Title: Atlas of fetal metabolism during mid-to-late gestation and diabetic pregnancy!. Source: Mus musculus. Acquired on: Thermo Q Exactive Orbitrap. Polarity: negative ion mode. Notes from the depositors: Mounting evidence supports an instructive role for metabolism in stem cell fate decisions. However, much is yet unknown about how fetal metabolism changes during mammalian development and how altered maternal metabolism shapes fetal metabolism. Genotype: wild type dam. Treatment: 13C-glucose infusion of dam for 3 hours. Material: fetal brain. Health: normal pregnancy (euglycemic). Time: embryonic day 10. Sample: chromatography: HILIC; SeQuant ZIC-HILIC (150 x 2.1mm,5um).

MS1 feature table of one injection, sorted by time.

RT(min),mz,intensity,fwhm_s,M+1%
4.35,261.0213,4.1e4,33,-
4.35,154.0244,3.9e4,39,-
4.35,236.0931,3.7e4,23,-
4.35,126.0295,3.6e4,33,-
4.35,242.1027,3.1e4,103,-
4.35,217.0345,2.9e4,29,-
4.35,145.0129,2.9e4,33,-
4.35,192.9970,2.6e4,30,-
4.35,91.0535,2.6e4,29,-
4.35,177.0212,2.4e4,23,-
4.35,180.0326,2.3e4,59,-
4.35,192.0648,2.3e4,33,-
4.35,125.0230,2.2e4,36,-
4.35,235.1205,1.8e4,79,-
4.35,135.0811,1.8e4,26,-
4.35,230.9855,1.8e4,259,-
4.35,239.0919,1.5e4,20,-
4.35,199.0601,1.2e4,39,-
4.40,89.0125,1.5e5,23,-
4.40,270.9749,1.1e5,30,-
4.40,182.9911,1.0e5,56,-
4.40,89.0276,9.0e4,30,-
4.40,92.0448,5.4e4,23,-
4.40,78.9940,5.0e4,26,-
4.40,130.1016,3.7e4,29,-
4.40,366.9622,3.3e4,26,-
4.40,269.9785,3.2e4,30,-
4.40,166.0772,3.1e4,59,-
4.40,178.0246,3.0e4,36,-
4.40,94.9892,3.0e4,46,-
4.40,92.0377,2.8e4,23,-
4.40,194.9389,2.7e4,76,-
4.40,170.0447,2.0e4,33,-
4.40,133.0300,1.8e4,29,-
4.40,260.1286,1.7e4,130,-
4.40,571.1568,1.6e4,16,-
4.40,290.9992,1.6e4,13,-
4.40,110.0346,1.4e4,58,-
4.40,185.0558,1.4e4,91,-
4.46,226.0824,1.2e5,30,14
4.46,182.9378,8.4e4,13,-
4.46,90.0176,8.3e4,16,-
4.46,343.0625,5.3e4,33,-
4.46,411.0888,4.4e4,46,-
4.46,155.0336,4.1e4,23,-
4.46,130.0709,3.8e4,16,-
4.46,184.9887,3.7e4,52,-
4.46,182.9303,3.7e4,39,-
4.46,166.0605,3.2e4,46,-
4.46,174.0760,3.2e4,36,-
4.46,208.9336,3.1e4,26,-
4.46,135.0299,2.9e4,26,-
4.46,273.9849,2.8e4,26,-
4.46,175.0236,2.5e4,33,-
4.46,320.0102,2.5e4,20,-
4.46,125.0454,2.4e4,20,-
4.46,219.0766,2.2e4,20,-
4.46,364.0842,2.2e4,17,-
4.46,158.0446,1.7e4,30,-
4.46,226.9531,1.3e4,39,-
4.51,92.0559,1.2e5,39,-
4.51,304.0518,1.0e5,20,-
4.51,268.9455,9.0e4,16,-
4.51,154.9459,6.8e4,39,-
4.51,173.9563,5.7e4,29,-
4.51,130.0694,5.6e4,16,-
4.51,336.8977,5.3e4,140,25
4.51,171.0035,5.3e4,58,-
4.51,232.9238,4.7e4,59,-
4.51,174.9535,4.0e4,29,-
4.51,149.0545,3.8e4,23,-
4.51,243.1230,3.4e4,39,-
4.51,252.9599,3.2e4,16,-
4.51,130.0806,3.1e4,13,-
4.51,347.1103,3.0e4,26,-
4.51,334.0261,2.8e4,46,-
4.51,365.0871,2.5e4,39,-
4.51,137.0261,2.5e4,269,-
4.51,341.1744,2.2e4,13,-
4.51,229.0925,2.1e4,16,-
4.51,169.0859,2.1e4,88,-
4.51,137.9853,1.7e4,101,-
4.51,131.0829,1.4e4,29,-
4.51,259.9200,1.4e4,42,-
4.51,114.9349,1.2e4,39,-
4.57,207.0764,6.5e4,23,-
4.57,325.9668,5.5e4,17,-
4.57,197.0210,4.8e4,36,-
4.57,270.1013,3.5e4,23,-
4.57,144.0652,3.2e4,36,-
4.57,122.0710,2.6e4,20,-
4.57,193.0496,2.4e4,55,-
4.57,159.0286,2.0e4,52,-
4.57,223.0099,1.8e4,17,-
4.57,231.1229,1.6e4,49,-
4.57,154.0608,1.3e4,39,-
4.57,203.0916,1.3e4,42,-
4.62,301.9998,1.3e5,17,-
4.62,264.1083,4.6e4,36,-
4.62,348.0902,3.3e4,26,-
4.62,241.1073,2.4e4,45,-
4.62,276.0385,2.1e4,13,-
4.62,448.1750,1.6e4,59,-
4.62,257.0885,1.4e4,22,-
4.62,277.9306,1.2e4,32,-
4.62,159.0763,1.0e4,22,-
4.67,103.0135,1.5e5,26,-
4.67,306.0573,3.3e4,52,-
4.67,302.0348,2.7e4,36,-
4.67,131.0440,2.4e4,32,-
4.67,184.0969,2.3e4,36,-
4.67,196.0719,2.0e4,26,-
4.67,308.0725,2.0e4,26,-
4.67,190.0085,1.4e4,26,-
4.67,202.1154,1.4e4,26,-
4.73,160.0966,6.3e4,32,-
4.73,313.9303,5.9e4,32,-
4.73,220.0921,5.6e4,29,-
4.73,101.9795,4.8e4,26,-
4.73,213.0118,4.6e4,22,-
4.73,236.9525,4.4e4,32,-
4.73,158.1173,4.4e4,36,-
4.73,150.0159,4.3e4,32,-
4.73,237.9497,3.3e4,32,-
4.73,236.9791,3.0e4,16,-
4.73,130.0809,2.9e4,36,-
4.73,156.9877,2.6e4,22,-
4.73,339.1222,2.4e4,29,-
4.73,127.9955,1.5e4,26,-
4.73,357.9372,1.3e4,16,-
4.78,152.0088,1.5e5,26,-
4.78,251.0313,6.8e4,26,-
4.78,202.1075,6.7e4,62,-
4.78,300.1194,6.3e4,26,-
4.78,280.0780,5.9e4,19,-
4.78,444.1976,4.5e4,32,-
4.78,339.9264,3.2e4,19,-
4.78,123.9874,2.9e4,26,-
4.78,130.1265,2.2e4,26,-
4.78,239.9867,2.1e4,16,-
4.78,281.0619,2.0e4,19,-
4.78,328.9742,1.9e4,26,-
4.78,100.0515,1.8e4,26,-
4.78,132.0902,1.8e4,29,-
4.78,145.9695,1.3e4,13,-
4.78,128.0291,1.2e4,19,-
4.78,143.0112,9.2e3,19,-
4.84,201.1122,1.1e5,39,-
4.84,176.0554,5.9e4,32,-
4.84,179.0659,4.3e4,22,-
4.84,151.0248,3.4e4,22,-
4.84,136.0060,3.0e4,32,-
4.84,182.9981,2.1e4,22,-
4.84,215.9864,2.0e4,19,-
4.84,245.1387,1.6e4,32,-
4.84,88.0026,1.2e4,35,-
4.89,296.0729,5.9e4,22,-
4.89,253.0494,3.8e4,25,-
4.89,250.0673,2.9e4,22,-
4.89,134.9717,2.6e4,134,-
4.89,233.0772,1.4e4,19,-
4.89,180.0290,1.1e4,16,-
4.94,187.0713,1.4e5,25,10
4.94,112.0139,1.1e5,25,-
4.94,131.0085,1.1e5,28,-
4.94,317.0999,6.0e4,28,-
4.94,233.0206,5.6e4,19,-
4.94,390.1332,4.8e4,35,-
4.94,283.1328,4.7e4,29,-
4.94,188.0352,4.5e4,22,-
4.94,267.0729,3.5e4,32,-
4.94,266.0890,3.0e4,28,-
4.94,232.0253,2.5e4,16,-
4.94,165.0290,1.9e4,22,-
4.94,134.0809,1.9e4,31,-
4.94,212.0589,1.7e4,22,-
4.94,184.9684,1.6e4,39,-
4.94,121.0393,1.5e4,22,-
4.94,284.0357,1.2e4,22,-
4.99,126.0183,1.1e5,25,-
4.99,209.0405,8.1e4,19,-
4.99,231.0226,8.0e4,19,-
4.99,150.0382,5.9e4,25,-
4.99,182.9469,4.8e4,29,-
4.99,146.0912,3.1e4,19,-
4.99,182.9775,3.1e4,81,-
4.99,146.0629,3.0e4,19,-
4.99,100.0390,2.1e4,70,-
4.99,244.0309,2.0e4,16,-
4.99,317.0781,1.7e4,26,-
4.99,147.9948,1.5e4,16,-
4.99,166.0473,1.4e4,22,-
4.99,230.0273,1.4e4,13,-
4.99,162.0762,1.4e4,16,-
4.99,284.0236,1.2e4,19,-
4.99,418.1823,1.1e4,16,-
5.05,116.0339,1.5e5,58,-
5.05,95.0237,1.4e5,25,-
5.05,322.0080,8.1e4,19,-
5.05,168.0266,5.1e4,19,-
5.05,266.0625,4.6e4,19,-
5.05,357.1334,3.3e4,19,-
5.05,320.1606,3.2e4,13,-
5.05,104.0339,2.8e4,22,-
5.05,182.9804,2.2e4,45,-
5.05,288.0575,2.1e4,140,-
5.05,174.0396,2.1e4,22,-
5.05,312.9795,2.1e4,13,-
5.05,171.0400,1.7e4,29,-
5.05,240.0458,1.7e4,25,-
5.05,147.0417,1.5e4,13,-
5.05,127.0499,1.2e4,29,-
5.05,171.0764,1.2e4,28,-
5.10,119.0336,1.5e5,51,-
5.10,320.0103,1.3e5,16,-
5.10,203.0663,1.1e5,22,-
5.10,74.0234,7.9e4,25,-
5.10,189.0392,6.0e4,16,-
5.10,225.0636,6.0e4,16,-
5.10,194.9049,5.6e4,13,-
5.10,192.0324,4.7e4,35,-
5.10,414.1693,3.7e4,16,-
5.10,293.0984,3.5e4,16,-
5.10,236.0041,2.7e4,35,-
5.10,195.0432,2.1e4,13,-
5.10,317.9949,1.9e4,13,-
5.10,156.0036,1.6e4,16,-
5.10,182.0116,1.6e4,16,-
5.10,134.9597,1.4e4,32,-
5.10,82.0284,1.3e4,22,-
5.10,116.9058,1.3e4,31,-
5.10,174.9535,1.3e4,25,-
5.10,160.0238,1.1e4,45,-
5.10,175.0237,1.1e4,19,-
5.16,126.9036,1.8e5,19,-
5.16,254.0147,1.0e5,16,-
5.16,130.0496,8.0e4,35,-
5.16,284.0148,5.6e4,13,-
5.16,80.9725,5.2e4,9,-
5.16,155.0336,4.8e4,25,-
5.16,368.0719,3.6e4,13,-
5.16,136.0390,2.8e4,35,-
5.16,340.0535,2.6e4,25,-
5.16,94.9915,2.5e4,45,-
5.16,176.0011,2.4e4,19,-
5.16,177.0395,2.1e4,130,-
5.16,166.0458,2.0e4,61,-
5.16,158.0447,1.6e4,35,-
5.16,182.0558,1.6e4,22,-
5.16,237.0546,1.2e4,22,-
5.16,426.0212,1.1e4,48,-
5.21,344.0743,1.2e5,16,-
5.21,337.0436,1.2e5,25,31
5.21,403.1114,1.2e5,16,-
5.21,185.0208,9.1e4,22,-
5.21,182.9546,8.4e4,190,-
5.21,183.0297,8.1e4,54,-
5.21,374.9976,5.5e4,13,-
5.21,155.0449,5.1e4,32,-
5.21,437.1683,4.9e4,22,-
5.21,316.1159,3.4e4,13,-
5.21,229.1072,2.6e4,35,-
5.21,461.1171,2.2e4,22,-
5.21,166.1101,2.1e4,115,-
5.21,132.1017,2.0e4,25,-
5.21,112.0390,1.4e4,93,-
5.21,154.0497,1.1e4,13,-
5.26,199.0702,1.7e5,16,-
5.26,182.8985,9.7e4,57,-
5.26,537.0876,9.1e4,19,38
5.26,199.0575,8.2e4,19,-
5.26,78.9571,7.7e4,12,-
5.26,632.1720,7.2e4,122,64
5.26,236.9927,6.4e4,41,-
5.26,355.0543,5.8e4,16,-
5.26,102.0183,5.2e4,38,-
5.26,390.0796,3.7e4,38,-
5.26,184.9318,3.6e4,41,-
5.26,385.0660,3.2e4,16,-
5.26,339.0591,3.0e4,12,-
5.26,516.1602,2.8e4,16,-
5.26,389.0848,2.4e4,31,-
5.26,510.9580,1.7e4,32,-
5.26,190.0348,1.4e4,16,-
5.26,112.9979,1.2e4,25,-
5.31,398.8717,1.4e5,22,-
5.31,302.0145,1.2e5,34,-
5.31,399.0598,1.1e5,16,-
5.31,643.0908,1.1e5,28,-
5.31,325.0356,9.9e4,22,-
5.31,399.2979,9.8e4,22,-
5.31,199.0175,8.1e4,25,-
5.31,425.0782,6.1e4,22,-
5.31,259.1294,6.0e4,32,-
5.31,716.2046,4.7e4,16,-
5.31,581.0324,3.9e4,28,-
5.31,255.0171,3.6e4,19,-
5.31,398.9767,3.4e4,16,-
5.31,217.1074,3.1e4,29,-
5.31,184.9889,2.9e4,19,-
5.31,373.0532,2.3e4,32,-
5.31,384.1055,2.0e4,25,-
5.31,443.0323,1.6e4,16,-
5.31,79.9650,1.6e4,25,-
5.31,80.0104,1.5e4,48,-
5.31,392.0792,1.3e4,22,-
5.36,265.0090,1.1e5,44,-
5.36,203.0297,1.1e5,22,-
5.36,459.0484,9.7e4,19,-
5.36,629.0945,9.3e4,25,30
5.36,832.1964,7.3e4,22,-
5.36,99.7708,6.7e4,22,-
5.36,437.0390,6.5e4,31,-
5.36,434.1589,5.7e4,29,34
5.36,606.1159,4.3e4,16,-
5.36,829.1386,4.2e4,19,-
5.36,323.0203,4.0e4,22,-
5.36,485.0447,4.0e4,22,-
5.36,99.0067,3.1e4,35,-
5.36,363.1056,3.0e4,32,-
5.36,202.5314,3.0e4,19,-
5.36,659.0624,2.4e4,22,-
5.36,510.0443,2.3e4,25,-
5.36,555.0350,2.2e4,19,-
5.36,628.0972,2.0e4,19,-
5.36,371.0408,2.0e4,13,-
5.36,127.0387,1.7e4,77,-
5.36,226.9533,1.5e4,73,-
5.42,357.0697,1.5e5,25,34
5.42,199.0748,1.4e5,31,-
5.42,399.2926,1.1e5,28,-
5.42,821.1526,1.1e5,19,27
5.42,843.1351,7.9e4,19,-
5.42,502.0588,7.5e4,25,-
5.42,78.9572,7.5e4,19,-
5.42,242.0774,7.2e4,25,-
5.42,637.0807,5.8e4,25,-
5.42,224.0371,5.0e4,31,-
5.42,389.0486,4.8e4,31,-
5.42,511.0408,4.7e4,31,-
5.42,810.2140,4.4e4,16,-
5.42,399.1924,4.2e4,22,-
5.42,293.1137,4.1e4,32,-
5.42,297.0140,3.5e4,34,-
5.42,191.0078,3.3e4,35,-
5.42,277.0144,3.3e4,34,-
5.42,837.1208,3.0e4,16,-
5.42,127.0750,2.9e4,51,-
5.42,96.9833,2.5e4,217,-
5.42,859.1047,2.4e4,19,-
5.42,699.0855,2.1e4,16,-
5.42,615.0154,2.0e4,22,-
5.42,465.0272,1.8e4,32,-
5.42,269.2480,1.6e4,73,-
5.47,199.0501,1.2e5,34,-
5.47,158.0275,1.0e5,35,-
5.47,443.0455,9.5e4,38,-
5.47,113.0342,7.9e4,35,-
5.47,398.9878,6.7e4,22,-
5.47,199.0187,6.3e4,12,-
5.47,146.0809,5.8e4,32,-
5.47,398.0535,5.7e4,19,-
5.47,190.9477,5.0e4,41,-
5.47,429.0489,5.0e4,34,-
5.47,433.0194,3.8e4,19,-
5.47,160.0343,2.8e4,28,-
5.47,865.1161,2.5e4,19,-
5.47,254.5188,2.0e4,16,-
5.47,644.0939,1.8e4,16,-
5.47,114.0376,1.6e4,32,-
5.47,151.0149,1.5e4,19,-
5.47,317.0177,1.4e4,13,-
5.52,182.9908,1.0e5,35,-
5.52,182.9385,7.1e4,12,-
5.52,632.1495,6.9e4,34,-
5.52,254.9947,5.0e4,38,-
5.52,184.9867,3.9e4,29,-
5.52,239.0166,3.9e4,34,-
5.52,129.0339,3.5e4,25,-
5.52,93.0438,3.3e4,25,-
5.52,421.0520,2.9e4,25,-
5.52,854.1769,2.4e4,25,-
5.52,166.0649,2.3e4,161,-
5.52,391.1475,2.0e4,12,-
5.52,618.1552,1.9e4,28,-
5.52,459.0203,1.9e4,12,-
5.52,412.1200,1.9e4,25,-
5.52,240.1428,1.4e4,77,-
5.52,115.0409,1.3e4,25,-
5.58,85.0281,1.6e5,38,-
5.58,99.0072,7.7e4,32,-
5.58,173.0555,6.9e4,35,-
5.58,391.0318,5.7e4,16,-
5.58,94.9891,2.8e4,57,-
5.58,116.0372,2.4e4,22,-
5.58,172.9972,2.2e4,35,-
5.58,199.0966,2.1e4,61,-
5.58,217.0151,2.1e4,19,-
5.58,95.0042,1.9e4,28,-
5.58,261.0053,1.9e4,28,-
